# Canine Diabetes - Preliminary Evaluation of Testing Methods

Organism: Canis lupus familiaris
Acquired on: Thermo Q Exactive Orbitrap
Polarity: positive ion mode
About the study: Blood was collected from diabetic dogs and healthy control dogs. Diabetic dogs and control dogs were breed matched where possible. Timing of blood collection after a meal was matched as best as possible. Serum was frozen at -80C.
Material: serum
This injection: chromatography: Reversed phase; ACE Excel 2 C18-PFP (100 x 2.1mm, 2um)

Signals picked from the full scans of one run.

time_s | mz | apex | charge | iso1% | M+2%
424 | 165.5414 | 2.4e5 | - | - | -
424 | 136.0728 | 2.0e5 | - | - | -
424 | 154.0334 | 1.2e5 | - | - | -
425 | 113.0595 | 5.5e5 | - | - | -
425 | 244.1536 | 4.6e5 | 1 | 14 | -
425 | 126.0386 | 2.6e5 | - | - | -
425 | 277.1034 | 1.1e5 | - | - | -
425 | 135.0438 | 9.7e4 | - | - | -
426 | 140.5518 | 6.0e5 | - | - | -
426 | 142.0860 | 5.7e5 | - | - | -
426 | 182.0794 | 1.6e5 | - | - | -
426 | 83.5169 | 1.5e5 | - | - | -
426 | 72.0808 | 1.4e5 | - | - | -
426 | 141.0540 | 9.1e4 | - | - | -
426 | 149.5570 | 8.9e4 | - | - | -
427 | 116.0163 | 1.8e5 | - | - | -
427 | 146.5518 | 1.1e5 | - | - | -
428 | 217.1541 | 3.0e5 | - | - | -
428 | 90.5064 | 1.1e5 | - | - | -
428 | 161.0638 | 9.9e4 | - | - | -
428 | 158.0961 | 8.4e5 | 1 | 13 | -
428 | 230.1381 | 3.6e5 | - | - | -
428 | 178.0894 | 1.0e5 | - | - | -
430 | 261.1437 | 5.4e5 | - | - | -
430 | 152.9469 | 1.1e5 | - | - | -
430 | 184.0964 | 9.3e4 | - | - | -
431 | 275.1094 | 2.8e5 | - | - | -
431 | 270.1541 | 1.7e5 | - | - | -
431 | 253.1276 | 1.4e5 | - | - | -
431 | 189.1018 | 1.2e5 | - | - | -
431 | 246.0788 | 1.1e5 | - | - | -
431 | 236.0944 | 8.2e4 | - | - | -
432 | 231.1698 | 5.0e5 | - | - | -
432 | 173.0298 | 4.5e5 | 1 | 9 | -
432 | 109.0415 | 1.1e5 | - | - | -
432 | 281.1158 | 1.1e5 | - | - | -
432 | 138.0911 | 1.0e5 | - | - | -
433 | 247.1282 | 1.8e5 | - | - | -
433 | 99.0138 | 2.9e5 | - | - | -
433 | 160.0753 | 1.9e5 | - | - | -
433 | 216.1590 | 1.2e5 | - | - | -
433 | 203.0910 | 1.1e5 | - | - | -
434 | 181.0831 | 4.5e5 | - | - | -
434 | 143.0700 | 4.1e5 | - | - | -
434 | 141.0907 | 3.4e5 | - | - | -
435 | 91.0242 | 2.9e5 | - | - | -
435 | 298.0048 | 2.2e5 | - | - | -
435 | 73.5316 | 1.1e5 | - | - | -
436 | 155.0700 | 2.9e5 | - | - | -
436 | 192.0685 | 2.8e5 | - | - | -
436 | 147.0306 | 1.7e5 | - | - | -
436 | 83.5169 | 1.7e5 | - | - | -
436 | 147.0438 | 1.5e5 | - | - | -
436 | 141.1020 | 1.4e5 | - | - | -
436 | 90.5485 | 1.2e5 | - | - | -
436 | 144.0806 | 1.0e5 | - | - | -
436 | 230.1385 | 9.2e4 | - | - | -
436 | 135.5360 | 8.9e4 | - | - | -
437 | 89.5067 | 1.0e6 | - | - | -
437 | 92.5222 | 5.8e5 | - | - | -
437 | 111.0802 | 1.4e5 | - | - | -
437 | 90.5066 | 1.3e5 | - | - | -
437 | 144.0652 | 1.2e5 | - | - | -
437 | 158.1173 | 1.3e5 | - | - | -
438 | 244.1538 | 7.5e5 | 1 | 13 | -
438 | 102.0609 | 1.7e5 | - | - | -
438 | 250.1067 | 1.5e5 | - | - | -
439 | 82.0221 | 4.5e5 | - | - | -
439 | 133.0283 | 1.3e5 | - | - | -
439 | 131.5332 | 1.2e5 | - | - | -
440 | 328.2321 | 9.2e5 | - | - | -
440 | 161.0644 | 7.8e5 | - | - | -
440 | 192.1378 | 5.6e5 | 1 | 13 | -
440 | 223.0936 | 1.9e5 | - | - | -
440 | 77.9985 | 1.7e5 | - | - | -
440 | 139.1228 | 9.5e4 | - | - | -
441 | 218.9837 | 1.3e5 | - | - | -
441 | 90.5067 | 1.3e5 | - | - | -
442 | 225.1092 | 2.1e5 | 1 | 11 | -
443 | 83.5169 | 1.9e5 | - | - | -
444 | 176.0702 | 1.1e5 | - | - | -
444 | 258.1693 | 4.6e5 | - | - | -
444 | 102.0073 | 1.8e5 | - | - | -
444 | 190.0896 | 9.3e4 | - | - | -
445 | 367.1490 | 4.4e5 | 1 | 20 | -
445 | 180.5194 | 2.6e5 | - | - | -
445 | 201.0329 | 2.0e5 | - | - | -
445 | 188.1276 | 1.8e5 | - | - | -
445 | 218.1384 | 9.6e4 | - | - | -
446 | 143.0727 | 6.2e5 | - | - | -
446 | 144.0806 | 5.9e5 | 1 | 11 | -
446 | 184.0753 | 4.7e5 | 1 | 19 | -
446 | 192.0688 | 4.3e5 | - | - | -
446 | 189.5248 | 3.2e5 | - | - | -
446 | 160.0752 | 2.6e5 | - | - | -
446 | 262.0141 | 1.9e5 | - | - | -
446 | 108.5363 | 1.0e5 | - | - | -
447 | 314.1801 | 2.4e5 | - | - | -
447 | 126.0571 | 1.3e5 | - | - | -
447 | 175.0336 | 9.7e4 | - | - | -
